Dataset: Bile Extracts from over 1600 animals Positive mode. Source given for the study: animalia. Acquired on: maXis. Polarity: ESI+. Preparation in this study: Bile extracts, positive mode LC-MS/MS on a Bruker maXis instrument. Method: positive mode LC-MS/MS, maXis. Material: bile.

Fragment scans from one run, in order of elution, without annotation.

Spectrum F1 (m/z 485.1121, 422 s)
[167.075,6]
[181.081,5]
[184.079,8]
[225.048,6]
[227.039,9]
[263.042,20]
[264.053,8]
[268.218,5]
[319.105,23]
[320.112,10]
[375.163,23]
[376.171,10]
[485.114,100]

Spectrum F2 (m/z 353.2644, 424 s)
[125.000,17]
[184.073,100]
[185.072,8]
[264.268,57]
[265.267,9]

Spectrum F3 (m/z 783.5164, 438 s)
[135.004,6]
[146.976,14]
[184.073,100]
[259.238,5]
[274.097,7]
[381.023,4]
[429.275,4]
[449.199,4]
[542.367,4]
[542.485,36]
[543.470,5]
[543.503,9]
[666.311,4]
[666.477,29]
[667.487,19]
[725.546,21]
[726.531,11]
[727.553,4]

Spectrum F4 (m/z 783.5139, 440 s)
[134.998,5]
[140.064,5]
[146.980,8]
[158.956,5]
[184.074,100]
[346.144,5]
[429.283,6]
[542.441,12]
[542.496,61]
[543.461,7]
[543.490,7]
[652.614,6]
[666.378,8]
[666.482,38]
[667.461,16]
[725.486,11]
[725.558,26]
[726.539,10]

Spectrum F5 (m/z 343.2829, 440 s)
[97.081,5]
[109.093,4]
[124.992,6]
[125.012,3]
[177.061,4]
[184.073,100]
[185.074,4]
[256.261,6]
[264.205,5]
[264.267,60]
[265.269,10]
[266.282,5]
[301.189,4]

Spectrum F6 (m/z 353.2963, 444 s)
[124.999,11]
[184.028,5]
[184.072,100]
[185.074,5]
[264.266,49]
[265.269,12]

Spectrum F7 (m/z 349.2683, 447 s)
[98.971,4]
[98.986,4]
[125.000,16]
[184.072,100]
[256.279,4]
[264.267,63]
[265.271,6]
[349.272,29]

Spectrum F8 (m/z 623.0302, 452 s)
[289.945,8]
[291.936,8]
[331.953,17]
[333.942,7]
[351.955,14]
[353.961,6]
[393.972,27]
[411.980,7]
[413.975,13]
[415.970,14]
[455.988,20]
[475.991,19]
[477.986,42]
[478.977,8]
[540.006,100]
[540.998,13]
[558.009,29]
[623.031,84]

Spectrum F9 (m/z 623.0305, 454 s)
[269.940,6]
[331.954,15]
[351.959,13]
[393.971,24]
[395.972,7]
[411.986,6]
[413.971,20]
[415.970,13]
[455.985,16]
[457.982,6]
[475.993,24]
[477.988,32]
[478.990,7]
[540.005,94]
[541.023,10]
[558.018,34]
[559.014,8]
[623.031,100]

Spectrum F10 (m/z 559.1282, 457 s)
[129.138,2]
[140.069,2]
[216.112,2]
[224.057,2]
[225.060,4]
[226.065,2]
[299.042,1]
[299.067,2]
[300.070,2]
[301.059,5]
[303.018,1]
[355.066,2]
[357.070,3]
[385.280,1]
[557.391,2]
[559.128,100]

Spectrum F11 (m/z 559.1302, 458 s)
[134.993,6]
[184.068,3]
[223.049,4]
[223.200,3]
[227.039,3]
[255.137,3]
[274.021,3]
[282.076,3]
[297.170,3]
[299.054,4]
[341.296,3]
[358.047,4]
[500.383,3]
[559.134,100]

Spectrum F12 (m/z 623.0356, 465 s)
[287.940,6]
[289.945,6]
[290.924,7]
[311.940,5]
[331.956,11]
[351.957,8]
[373.973,7]
[393.970,19]
[413.983,14]
[415.977,11]
[449.375,8]
[455.983,16]
[475.995,18]
[477.990,42]
[540.008,100]
[541.017,13]
[558.021,33]
[623.035,81]

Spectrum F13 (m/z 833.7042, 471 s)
[146.967,3]
[146.985,4]
[167.056,8]
[184.072,100]
[185.076,15]
[186.075,6]
[239.096,8]
[281.046,3]
[299.042,4]
[299.069,7]
[301.055,3]
[355.068,9]
[359.024,5]
[652.600,13]
[776.543,4]
[776.596,11]

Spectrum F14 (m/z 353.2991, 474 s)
[124.997,5]
[184.071,100]
[185.071,10]
[256.269,5]
[264.205,5]
[264.264,54]
[265.274,13]

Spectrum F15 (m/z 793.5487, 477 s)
[104.107,4]
[146.984,6]
[184.033,8]
[184.074,100]
[185.064,9]
[226.944,7]
[270.977,7]
[329.225,5]
[378.955,4]
[542.476,8]
[543.486,8]
[556.524,6]
[615.417,4]
[666.470,17]
[667.425,5]
[668.486,6]
[725.560,11]
[739.604,8]

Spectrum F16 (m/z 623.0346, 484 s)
[245.937,7]
[269.938,9]
[287.949,8]
[289.943,10]
[331.954,19]
[351.965,11]
[352.944,7]
[393.968,21]
[413.969,15]
[415.969,15]
[455.986,25]
[457.987,9]
[475.990,26]
[477.987,45]
[540.006,83]
[541.000,11]
[558.019,29]
[623.032,100]

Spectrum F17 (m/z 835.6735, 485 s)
[146.979,11]
[167.053,9]
[184.033,11]
[184.074,100]
[185.074,9]
[239.097,19]
[299.066,11]
[355.068,14]
[356.070,6]
[359.021,7]
[429.086,8]
[651.370,6]
[652.604,14]
[653.609,7]
[654.605,8]
[776.600,13]
[777.589,13]
[778.597,8]

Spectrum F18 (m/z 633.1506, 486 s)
[158.964,1]
[198.980,1]
[199.021,2]
[224.060,1]
[225.043,2]
[226.946,1]
[240.096,1]
[264.270,2]
[285.008,1]
[299.057,1]
[356.063,1]
[357.076,1]
[359.021,1]
[360.031,1]
[375.077,1]
[454.382,1]
[630.394,1]
[633.150,100]

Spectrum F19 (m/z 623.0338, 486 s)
[287.942,8]
[289.936,8]
[329.959,8]
[331.953,13]
[351.951,9]
[373.963,8]
[391.981,8]
[393.970,25]
[413.979,19]
[415.970,15]
[455.984,11]
[457.976,11]
[475.996,18]
[477.990,43]
[540.007,100]
[541.010,16]
[558.017,34]
[623.034,97]

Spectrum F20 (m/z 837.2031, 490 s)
[146.981,10]
[184.072,100]
[185.077,6]
[226.952,5]
[239.092,6]
[299.063,11]
[300.063,5]
[305.980,5]
[357.066,6]
[612.599,5]
[652.597,21]
[653.594,10]
[654.612,7]
[776.579,14]
[777.593,9]
[778.633,6]
[834.592,5]
[835.680,8]

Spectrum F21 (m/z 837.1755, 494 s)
[184.073,100]
[239.082,5]
[299.058,10]
[355.059,13]
[357.070,8]
[359.027,5]
[496.316,6]
[498.904,5]
[652.604,10]
[653.596,9]
[654.531,5]
[776.585,18]
[777.565,7]
[777.609,9]
[778.554,8]
[778.608,15]
[835.566,8]
[835.671,24]

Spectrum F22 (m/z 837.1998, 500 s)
[146.981,11]
[184.073,100]
[185.082,10]
[226.951,18]
[355.069,8]
[357.066,7]
[362.932,11]
[652.592,28]
[653.566,11]
[653.626,9]
[654.603,9]
[776.583,22]
[777.565,8]
[777.603,21]
[778.604,12]
[779.602,6]
[835.659,7]
[837.191,28]

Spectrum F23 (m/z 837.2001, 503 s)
[146.981,16]
[149.050,9]
[184.073,100]
[226.954,16]
[239.092,9]
[299.056,10]
[355.083,10]
[356.072,9]
[357.068,11]
[652.594,22]
[653.611,11]
[654.618,12]
[776.572,14]
[776.613,13]
[777.605,16]
[835.581,11]
[835.672,10]
[837.189,43]

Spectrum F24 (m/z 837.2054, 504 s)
[146.981,21]
[167.055,12]
[184.036,12]
[184.072,100]
[226.938,16]
[239.097,8]
[299.055,7]
[355.036,7]
[355.064,8]
[356.076,9]
[369.348,6]
[652.603,37]
[653.605,15]
[776.597,25]
[777.595,9]
[778.589,12]
[835.663,11]
[837.204,54]

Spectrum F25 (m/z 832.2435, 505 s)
[167.052,6]
[184.073,100]
[185.078,6]
[225.043,5]
[226.948,10]
[239.096,19]
[299.058,20]
[300.063,6]
[355.073,13]
[356.066,9]
[357.064,4]
[359.020,7]
[360.029,8]
[415.040,5]
[429.094,6]
[652.611,13]
[653.607,5]
[776.587,5]

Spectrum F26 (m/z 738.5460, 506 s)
[127.037,3]
[135.004,8]
[146.982,6]
[184.070,7]
[190.918,3]
[200.952,4]
[247.042,3]
[264.926,4]
[294.281,3]
[484.327,7]
[556.461,3]
[556.513,7]
[557.511,3]
[558.511,5]
[569.731,3]
[680.506,5]
[738.551,100]

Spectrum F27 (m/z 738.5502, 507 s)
[158.958,2]
[184.070,3]
[185.087,2]
[189.153,2]
[200.950,2]
[224.980,2]
[239.101,3]
[270.985,2]
[302.142,2]
[336.927,2]
[484.318,2]
[556.429,2]
[556.507,7]
[557.504,3]
[558.519,2]
[680.494,6]
[681.476,2]
[738.550,100]

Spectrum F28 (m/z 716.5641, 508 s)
[184.017,3]
[184.072,100]
[185.072,4]
[252.268,22]
[254.242,5]
[264.268,85]
[265.270,19]
[272.238,3]
[272.252,5]
[282.239,4]
[282.279,14]
[506.472,4]
[506.504,6]
[518.492,15]
[519.498,6]
[536.496,5]

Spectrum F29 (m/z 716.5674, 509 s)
[95.088,4]
[134.999,4]
[184.017,3]
[184.072,100]
[185.075,9]
[252.267,12]
[254.250,3]
[264.204,3]
[264.266,56]
[265.246,4]
[265.271,12]
[282.264,5]
[283.287,3]
[446.794,4]
[506.495,3]
[518.481,6]
[520.493,3]
[698.494,3]

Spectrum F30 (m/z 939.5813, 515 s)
[158.952,37]
[166.912,27]
[226.946,87]
[252.863,30]
[294.940,25]
[301.187,33]
[305.946,31]
[305.981,94]
[353.734,27]
[362.908,35]
[378.892,33]
[465.356,29]
[472.891,60]
[532.825,31]
[661.411,34]
[663.421,28]
[725.546,32]
[937.566,100]

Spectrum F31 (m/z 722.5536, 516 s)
[133.087,1]
[146.979,1]
[158.956,1]
[165.000,1]
[184.071,10]
[185.073,1]
[200.954,1]
[203.048,2]
[216.910,1]
[226.947,1]
[542.387,1]
[542.480,3]
[543.417,1]
[543.509,1]
[560.504,2]
[666.476,2]
[705.551,1]
[722.551,100]

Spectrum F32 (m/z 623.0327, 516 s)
[287.941,9]
[289.896,8]
[311.949,7]
[331.951,8]
[351.956,7]
[393.966,26]
[395.975,6]
[413.975,23]
[414.974,9]
[415.975,17]
[455.986,16]
[475.994,16]
[477.980,48]
[540.004,100]
[541.011,9]
[557.959,11]
[558.020,26]
[623.030,83]

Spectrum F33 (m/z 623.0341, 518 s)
[289.937,9]
[331.952,14]
[351.955,16]
[352.955,10]
[353.954,9]
[393.975,19]
[413.944,9]
[413.985,16]
[415.968,16]
[455.994,19]
[475.992,16]
[477.991,43]
[539.898,8]
[540.006,100]
[541.014,10]
[557.975,11]
[558.019,31]
[623.031,92]

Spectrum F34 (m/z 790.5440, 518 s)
[184.072,100]
[185.077,7]
[722.556,35]
[723.552,19]
[724.518,3]

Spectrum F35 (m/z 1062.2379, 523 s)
[175.031,9]
[216.924,11]
[225.062,10]
[226.885,11]
[226.948,29]
[340.162,9]
[355.072,12]
[356.074,10]
[360.027,9]
[362.926,10]
[722.559,11]
[723.554,11]
[724.554,10]
[734.554,10]
[1059.282,51]
[1060.121,14]
[1060.239,51]
[1062.238,100]

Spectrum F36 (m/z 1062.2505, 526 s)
[164.921,8]
[200.957,10]
[218.929,9]
[226.957,26]
[241.087,8]
[270.980,11]
[299.063,21]
[355.032,9]
[359.033,9]
[378.914,10]
[514.808,9]
[722.555,9]
[1058.984,9]
[1059.096,10]
[1059.233,44]
[1060.218,44]
[1060.256,41]
[1062.242,100]

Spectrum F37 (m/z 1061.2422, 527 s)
[158.966,10]
[218.908,6]
[223.056,9]
[226.928,7]
[226.951,16]
[299.054,12]
[301.055,6]
[320.851,6]
[355.065,11]
[356.069,14]
[357.072,10]
[362.915,7]
[371.102,11]
[556.721,7]
[582.779,6]
[609.010,7]
[1059.251,44]
[1061.254,100]

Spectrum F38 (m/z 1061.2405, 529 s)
[158.961,4]
[200.950,9]
[224.077,4]
[226.953,22]
[299.054,6]
[301.032,4]
[355.063,8]
[357.042,7]
[357.075,6]
[359.028,8]
[371.103,13]
[372.101,4]
[374.081,5]
[430.077,6]
[1059.053,4]
[1059.179,12]
[1059.276,38]
[1061.238,100]

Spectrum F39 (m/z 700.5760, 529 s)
[95.088,3]
[184.014,4]
[184.073,100]
[184.893,4]
[185.074,13]
[200.950,6]
[226.901,5]
[226.950,23]
[252.256,4]
[264.268,45]
[265.265,11]
[282.265,10]
[284.295,8]
[291.879,4]
[294.871,4]
[294.942,5]
[355.015,3]
[520.492,3]

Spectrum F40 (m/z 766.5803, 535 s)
[158.968,3]
[161.124,1]
[178.907,1]
[184.073,3]
[200.956,2]
[201.166,1]
[216.920,2]
[218.908,1]
[226.954,6]
[298.864,1]
[362.915,1]
[427.883,1]
[484.320,2]
[502.415,1]
[584.553,1]
[586.533,1]
[623.493,1]
[766.579,100]

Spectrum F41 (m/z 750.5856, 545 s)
[158.952,1]
[184.073,2]
[184.887,2]
[200.951,3]
[203.045,2]
[208.891,2]
[216.922,3]
[226.912,1]
[226.953,5]
[270.972,2]
[352.870,1]
[544.271,2]
[571.529,2]
[694.500,2]
[750.586,100]

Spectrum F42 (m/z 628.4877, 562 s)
[135.003,5]
[158.960,5]
[200.951,8]
[218.913,7]
[226.934,4]
[226.955,8]
[560.409,11]
[560.498,100]
[561.503,34]
[562.508,16]

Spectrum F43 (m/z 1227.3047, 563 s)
[226.941,5]
[343.012,5]
[355.073,14]
[356.065,10]
[357.054,10]
[371.084,6]
[372.110,7]
[373.099,8]
[374.104,6]
[429.086,11]
[431.086,10]
[448.121,5]
[488.874,6]
[560.500,8]
[561.494,5]
[1225.116,7]
[1225.312,71]
[1227.305,100]

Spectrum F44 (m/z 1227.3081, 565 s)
[355.067,5]
[356.073,6]
[357.065,9]
[359.023,6]
[371.095,5]
[373.105,6]
[374.099,3]
[415.035,3]
[429.086,3]
[430.086,7]
[431.095,5]
[432.080,4]
[445.116,6]
[446.121,5]
[505.101,5]
[1225.037,5]
[1225.309,87]
[1227.309,100]

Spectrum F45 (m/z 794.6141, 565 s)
[158.963,4]
[184.073,7]
[216.922,8]
[226.951,13]
[354.876,5]
[560.503,5]
[794.614,100]

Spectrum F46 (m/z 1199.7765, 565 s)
[795.627,3]
[1062.289,3]
[1064.233,3]
[1197.205,7]
[1197.276,5]
[1197.733,7]
[1198.204,5]
[1199.785,100]

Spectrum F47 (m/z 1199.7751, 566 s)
[209.000,2]
[226.948,5]
[466.323,2]
[794.598,3]
[1061.132,3]
[1197.204,10]
[1197.693,3]
[1198.043,3]
[1198.149,2]
[1198.211,6]
[1199.777,100]

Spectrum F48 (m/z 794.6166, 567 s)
[216.899,7]
[216.931,4]
[226.949,12]
[430.095,5]
[794.606,100]

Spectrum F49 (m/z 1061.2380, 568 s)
[216.921,13]
[223.070,18]
[225.047,9]
[226.948,17]
[268.985,9]
[299.061,21]
[355.073,34]
[356.060,20]
[357.053,10]
[371.084,15]
[372.116,9]
[373.055,11]
[373.098,13]
[375.067,9]
[431.091,9]
[1059.155,9]
[1059.241,19]
[1061.240,100]

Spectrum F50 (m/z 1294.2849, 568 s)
[211.022,19]
[285.039,27]
[359.060,23]
[467.100,49]
[468.109,31]
[541.116,100]
[542.121,48]
[543.117,42]
[615.134,41]
[616.140,22]
[617.143,18]
[729.117,21]
[729.167,25]
[730.158,21]
[1225.307,29]
[1226.321,38]
[1227.307,49]
[1228.316,25]

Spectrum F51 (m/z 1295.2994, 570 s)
[359.053,16]
[467.102,43]
[468.107,14]
[541.120,100]
[542.113,50]
[543.121,43]
[615.103,15]
[615.146,37]
[616.141,21]
[729.139,35]
[730.156,23]
[731.142,23]
[731.165,25]
[1225.306,28]
[1226.304,43]
[1227.303,39]
[1228.302,15]
[1229.307,21]

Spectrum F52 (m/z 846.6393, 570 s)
[174.947,67]
[200.947,89]
[216.924,98]
[226.945,93]
[258.917,67]
[336.920,100]
[540.828,71]

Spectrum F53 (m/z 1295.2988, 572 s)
[285.040,15]
[467.092,28]
[468.098,16]
[541.118,100]
[542.121,47]
[543.121,23]
[615.139,30]
[616.140,17]
[617.128,14]
[729.145,19]
[730.151,20]
[731.145,17]
[1225.308,15]
[1226.308,28]
[1227.314,34]
[1228.292,21]
[1229.295,14]
[1229.340,12]

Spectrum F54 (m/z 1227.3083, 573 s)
[299.055,3]
[355.068,4]
[356.069,3]
[357.067,5]
[359.023,3]
[371.097,4]
[373.096,4]
[429.088,3]
[431.088,3]
[1225.307,78]
[1227.308,100]

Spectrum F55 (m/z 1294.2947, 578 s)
[467.094,35]
[468.108,14]
[541.122,100]
[542.123,42]
[543.119,29]
[544.120,16]
[615.142,33]
[616.137,24]
[617.135,13]
[729.153,32]
[730.150,32]
[731.149,15]
[803.163,15]
[1225.298,29]
[1226.305,30]
[1227.305,35]
[1228.318,22]
[1229.307,15]

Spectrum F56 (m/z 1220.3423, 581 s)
[223.066,21]
[239.090,12]
[299.060,43]
[355.068,100]
[356.066,38]
[357.068,16]
[359.027,28]
[360.031,11]
[371.101,78]
[372.101,27]
[373.098,21]
[374.085,13]
[429.085,48]
[430.090,28]
[431.091,13]
[445.115,38]
[446.113,11]
[503.109,19]

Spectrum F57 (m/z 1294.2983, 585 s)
[226.956,17]
[285.043,16]
[362.920,14]
[467.100,31]
[468.106,24]
[541.123,100]
[542.118,43]
[543.112,34]
[615.139,46]
[616.134,15]
[617.146,15]
[729.150,31]
[730.160,26]
[1225.301,24]
[1226.310,29]
[1227.299,36]
[1228.307,19]
[1291.247,16]

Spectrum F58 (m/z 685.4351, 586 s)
[685.435,100]

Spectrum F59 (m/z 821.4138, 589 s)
[216.924,5]
[226.956,7]
[685.436,100]
[686.379,12]
[686.445,47]
[687.390,3]
[687.448,9]
[703.454,5]
[728.461,4]

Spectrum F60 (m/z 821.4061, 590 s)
[155.167,5]
[158.967,15]
[159.967,8]
[184.078,5]
[216.898,6]
[216.920,6]
[226.951,21]
[352.892,8]
[420.883,7]
[558.210,5]
[560.512,6]
[615.490,7]
[685.225,7]
[685.301,13]
[685.435,100]
[685.523,6]
[686.434,43]
[687.427,10]
